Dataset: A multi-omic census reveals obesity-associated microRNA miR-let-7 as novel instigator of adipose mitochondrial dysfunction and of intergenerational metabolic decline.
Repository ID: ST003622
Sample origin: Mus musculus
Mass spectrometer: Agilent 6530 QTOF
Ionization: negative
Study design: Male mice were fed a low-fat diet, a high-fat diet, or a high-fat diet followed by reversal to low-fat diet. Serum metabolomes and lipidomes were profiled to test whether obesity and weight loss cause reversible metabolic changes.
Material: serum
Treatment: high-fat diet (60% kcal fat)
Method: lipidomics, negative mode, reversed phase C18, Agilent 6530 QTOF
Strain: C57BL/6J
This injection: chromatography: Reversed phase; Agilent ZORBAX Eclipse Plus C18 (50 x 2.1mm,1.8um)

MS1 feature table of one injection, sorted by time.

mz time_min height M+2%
515.260 3.70 1.4e3 -
379.256 3.70 1.3e3 -
917.533 3.70 1.3e3 -
747.506 3.70 1.2e3 -
753.525 3.71 3.4e3 19
351.255 3.71 2.8e3 -
341.227 3.71 2.1e3 -
835.528 3.71 2.1e3 -
433.258 3.71 1.3e3 -
477.282 3.71 1.2e3 -
118.974 3.71 1.1e3 -
507.286 3.71 1.1e3 -
612.468 3.72 1.7e3 -
463.249 3.72 1.6e3 -
307.267 3.72 1.5e3 -
597.264 3.72 1.4e3 -
1259.747 3.72 1.2e3 -
381.245 3.73 2.9e3 -
452.309 3.73 1.9e3 -
352.215 3.73 1.3e3 -
831.507 3.73 1.2e3 -
615.314 3.73 1.1e3 -
403.008 3.73 1.1e3 -
397.231 3.74 1.8e3 -
533.312 3.74 1.7e3 -
311.173 3.74 1.4e3 -
253.036 3.74 1.4e3 -
333.283 3.75 1.8e3 -
195.085 3.75 1.4e3 -
223.145 3.75 1.3e3 -
113.075 3.76 2.8e3 -
425.302 3.76 1.3e3 -
738.508 3.77 2.0e3 -
583.402 3.77 1.6e3 -
225.008 3.78 2.0e3 -
422.143 3.78 1.7e3 -
227.132 3.78 1.6e3 -
645.508 3.79 1.8e3 -
778.515 3.79 3.2e3 25
209.009 3.79 1.5e3 -
155.011 3.79 1.3e3 -
1026.521 3.79 1.3e3 -
792.577 3.80 1.5e3 -
855.503 3.80 1.3e3 -
786.511 3.80 1.2e3 -
101.006 3.82 2.3e3 -
225.012 3.82 1.9e3 -
203.032 3.83 1.1e3 -
792.862 3.84 1.1e3 -
473.289 3.84 3.4e3 -
389.295 3.84 2.7e3 -
555.294 3.84 1.3e3 -
159.079 3.84 1.2e3 -
1028.539 3.85 1.3e3 -
600.470 3.87 2.4e3 -
221.008 3.87 1.1e3 -
606.367 3.89 1.9e3 -
633.037 3.89 1.8e3 -
685.395 3.89 1.4e3 -
981.538 3.89 1.2e3 -
714.507 3.90 3.0e3 -
817.503 3.90 1.6e3 -
657.363 3.90 1.4e3 -
865.507 3.90 1.1e3 -
337.235 3.91 1.9e3 -
1428.814 3.91 1.1e3 -
762.509 3.92 2.3e3 -
1097.693 3.92 2.1e3 -
817.510 3.92 1.3e3 -
764.542 3.92 1.2e3 -
1241.734 3.92 1.1e3 -
738.510 3.93 3.5e3 -
703.005 3.93 1.5e3 -
197.057 3.93 1.4e3 -
475.215 3.94 1.2e3 -
383.323 3.94 1.1e3 -
874.590 3.95 3.4e3 22
359.299 3.95 2.0e3 -
121.036 3.95 1.6e3 -
225.008 3.96 2.2e3 -
101.006 3.96 2.0e3 -
221.011 3.96 1.1e3 -
224.029 3.97 2.5e3 -
1398.808 3.97 2.3e3 -
233.032 3.97 2.3e3 -
255.015 3.97 1.5e3 -
983.010 3.97 1.4e3 -
651.447 3.97 1.2e3 -
793.506 3.97 1.1e3 -
815.553 3.98 2.0e3 -
155.004 3.98 1.6e3 -
311.171 3.98 1.1e3 -
160.979 3.99 1.3e3 -
475.219 3.99 1.3e3 -
253.036 4.00 1.3e3 -
283.034 4.01 1.4e3 -
359.003 4.01 1.3e3 -
901.543 4.01 1.2e3 -
551.035 4.02 2.6e3 -
655.426 4.02 2.0e3 -
